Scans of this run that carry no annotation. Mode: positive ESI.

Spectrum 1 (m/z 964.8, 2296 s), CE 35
889.9/1000
904.8/246

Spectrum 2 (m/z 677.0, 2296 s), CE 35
387.4/260
393.7/90
532.0/251
557.1/1000
630.9/99
658.5/216

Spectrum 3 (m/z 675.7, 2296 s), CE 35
372.4/240
622.9/1000
632.8/973
658.5/223
676.1/543

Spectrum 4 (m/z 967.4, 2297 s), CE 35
801.4/1000
932.6/444
949.5/176

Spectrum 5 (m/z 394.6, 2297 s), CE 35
151.2/202
163.1/151
209.1/242
222.0/213
262.9/358
276.2/283
288.5/104
311.1/116
331.1/581
371.3/554
377.2/1000

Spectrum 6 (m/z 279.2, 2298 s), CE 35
109.2/47
148.9/129
167.2/111
170.2/100
196.9/77
204.7/1000
223.0/76
230.3/77
233.2/40
235.3/50
261.0/151

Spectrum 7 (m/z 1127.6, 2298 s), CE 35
1082.8/529
1118.1/1000
1124.2/520

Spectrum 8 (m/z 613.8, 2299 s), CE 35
243.0/293
304.8/380
367.7/380
594.6/1000

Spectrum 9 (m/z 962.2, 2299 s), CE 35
251.0/1000
724.5/265

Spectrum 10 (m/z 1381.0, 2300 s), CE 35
1332.4/1000

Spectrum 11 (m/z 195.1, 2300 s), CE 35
88.6/47
133.0/66
138.1/1000
151.1/46
152.9/106
154.0/217
177.1/191

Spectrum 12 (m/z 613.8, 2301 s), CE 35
360.5/125
513.5/100
537.2/1000
567.1/92
595.0/486

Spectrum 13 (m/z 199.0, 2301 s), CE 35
69.0/260
70.2/64
74.1/102
81.0/196
83.1/529
83.9/141
92.9/74
94.9/212
97.0/471
100.0/121
107.1/300
107.9/101
109.1/93
109.9/98
113.9/172
121.0/242
121.9/149
124.3/145
128.1/297
129.1/109
135.1/210
136.6/82
153.0/322
155.0/150
157.3/407
158.0/879
162.7/144
181.1/1000

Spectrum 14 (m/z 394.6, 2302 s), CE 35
102.5/687
282.3/449
349.2/1000
378.1/614

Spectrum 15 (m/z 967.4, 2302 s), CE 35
606.2/783
693.1/501
921.5/447
939.3/614
967.2/1000

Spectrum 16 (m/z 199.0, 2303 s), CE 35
68.9/91
71.0/64
72.0/138
80.5/71
81.1/80
82.9/333
86.9/69
93.1/162
96.9/529
100.0/96
100.9/102
106.9/269
109.0/83
111.0/328
121.0/400
122.0/199
125.1/276
135.0/148
141.1/62
142.2/138
153.1/381
156.3/124
157.9/1000
163.2/124
170.9/104
181.0/743
182.2/109
199.3/123

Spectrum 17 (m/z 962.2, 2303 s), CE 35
611.7/278
851.9/1000
899.6/427

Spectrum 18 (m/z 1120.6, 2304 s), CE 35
407.1/387
499.0/1000
549.5/540
889.8/820
990.1/376

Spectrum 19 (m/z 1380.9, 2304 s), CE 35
1216.2/1000

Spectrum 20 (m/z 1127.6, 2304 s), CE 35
733.3/191
897.9/160
1004.8/177
1108.9/1000

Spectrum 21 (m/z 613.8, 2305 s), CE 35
455.3/102
469.9/334
555.1/1000
577.8/636
594.7/187

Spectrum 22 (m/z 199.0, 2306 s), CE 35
71.0/77
79.1/58
81.9/61
83.0/225
84.0/48
85.0/79
93.9/47
95.0/121
96.9/336
98.0/45
100.0/53
107.1/114
108.9/113
110.9/190
114.0/156
121.0/123
124.2/50
128.2/105
135.1/69
136.0/47
139.1/47
143.2/65
157.9/1000
163.2/53
180.3/321
181.1/703
182.2/127
198.9/45

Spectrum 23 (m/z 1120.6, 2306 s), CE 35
560.4/743
1073.2/1000
1084.4/659

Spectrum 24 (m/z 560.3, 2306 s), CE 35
200.5/558
415.0/389
473.0/400
506.3/210
516.9/339
518.7/243
534.3/912
535.3/713
542.4/1000

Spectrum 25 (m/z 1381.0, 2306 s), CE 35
711.7/1000

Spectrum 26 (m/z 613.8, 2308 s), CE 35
284.8/324
393.7/231
394.9/72
427.6/565
462.9/394
517.0/112
554.9/644
560.7/1000
572.0/427
572.7/364
584.8/339
585.8/309
586.4/523
596.2/845

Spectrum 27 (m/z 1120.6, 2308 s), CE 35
826.4/1000
1005.8/836

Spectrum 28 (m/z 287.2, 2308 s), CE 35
143.0/247
158.9/355
185.0/474
192.9/197
199.1/434
215.2/165
225.2/425
231.3/200
240.9/598
246.1/728
251.4/633
268.4/648
269.1/1000
270.3/344

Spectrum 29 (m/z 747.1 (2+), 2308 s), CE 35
1430.5/1000

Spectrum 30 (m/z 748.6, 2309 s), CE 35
665.0/240
698.6/1000
712.1/366
715.5/135
730.0/96
748.7/369

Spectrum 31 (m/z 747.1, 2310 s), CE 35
569.0/237
619.6/340
629.8/225
699.8/173
729.7/1000

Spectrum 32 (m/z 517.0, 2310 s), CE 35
186.7/347
195.4/145
339.6/75
351.1/156
367.4/559
401.1/84
407.0/135
428.0/1000
430.2/328
446.5/228
454.0/498
471.1/751
475.9/259
480.7/237
487.7/277
493.2/145
498.9/209

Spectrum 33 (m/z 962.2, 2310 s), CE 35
384.2/165
826.4/432
857.3/379
940.5/460
943.5/1000

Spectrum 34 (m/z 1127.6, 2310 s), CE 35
771.4/290
895.0/279
908.3/113
1110.1/1000

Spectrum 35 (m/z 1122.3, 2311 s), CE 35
658.2/47
666.0/47
778.4/40
779.1/94
791.3/101
878.2/132
890.1/460
990.2/1000
1101.9/70
1122.1/919

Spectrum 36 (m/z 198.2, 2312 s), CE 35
64.9/102
69.0/978
71.2/163
79.1/63
80.9/103
83.0/785
83.9/74
86.0/107
93.0/151
94.7/527
97.0/1000
99.1/162
106.9/189
111.1/376
113.9/309
121.2/772
123.2/79
128.4/108
154.2/102
156.8/420
163.2/343
170.1/125
173.0/87
174.8/130
178.2/63
180.0/406
198.2/387

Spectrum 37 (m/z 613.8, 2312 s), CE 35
453.9/158
542.5/179
554.2/374
567.0/410
595.6/657
596.2/1000

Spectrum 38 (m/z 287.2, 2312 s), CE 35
125.1/121
168.7/68
177.3/311
189.2/91
199.1/403
225.1/98
241.1/129
245.9/557
259.2/97
269.1/1000
270.3/156
287.0/126

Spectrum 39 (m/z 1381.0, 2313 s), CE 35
524.5/363
1149.2/1000

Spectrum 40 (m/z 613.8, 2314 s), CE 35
347.1/653
399.4/359
493.6/196
567.2/503
567.9/280
569.6/999
573.2/1000

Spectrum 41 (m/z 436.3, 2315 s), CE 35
255.6/89
372.9/60
375.2/53
391.1/1000
412.9/86

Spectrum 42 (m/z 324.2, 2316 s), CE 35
268.2/1000

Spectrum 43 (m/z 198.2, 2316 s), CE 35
67.0/97
69.1/95
70.8/76
72.0/150
80.9/297
83.0/1000
92.8/312
94.9/293
96.9/826
99.9/306
104.9/145
107.0/394
111.1/237
121.2/283
124.1/80
125.2/311
128.1/424
135.1/122
137.7/162
138.8/114
141.0/61
141.9/125
153.1/129
156.0/139
157.0/75
180.2/334
181.2/96
198.2/71

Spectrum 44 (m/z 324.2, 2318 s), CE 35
212.1/58
268.2/1000

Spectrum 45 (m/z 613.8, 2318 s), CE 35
242.7/1000
486.1/732
558.4/194

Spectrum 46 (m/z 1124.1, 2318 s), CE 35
332.4/1000
562.3/542
605.2/779
721.5/323

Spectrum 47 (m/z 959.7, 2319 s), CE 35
432.6/410
881.6/1000
909.8/911

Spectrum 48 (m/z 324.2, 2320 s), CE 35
268.2/1000

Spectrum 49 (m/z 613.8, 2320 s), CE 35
274.2/204
276.3/374
317.8/459
428.7/1000
431.1/281
595.1/391
596.4/562

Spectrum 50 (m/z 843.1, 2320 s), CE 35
563.7/596
648.3/1000

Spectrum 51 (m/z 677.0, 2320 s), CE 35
224.0/713
224.9/1000
573.2/337
649.6/733

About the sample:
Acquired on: LTQ-FT (Thermo Fisher Scientific)
Sample: blank injection
Study: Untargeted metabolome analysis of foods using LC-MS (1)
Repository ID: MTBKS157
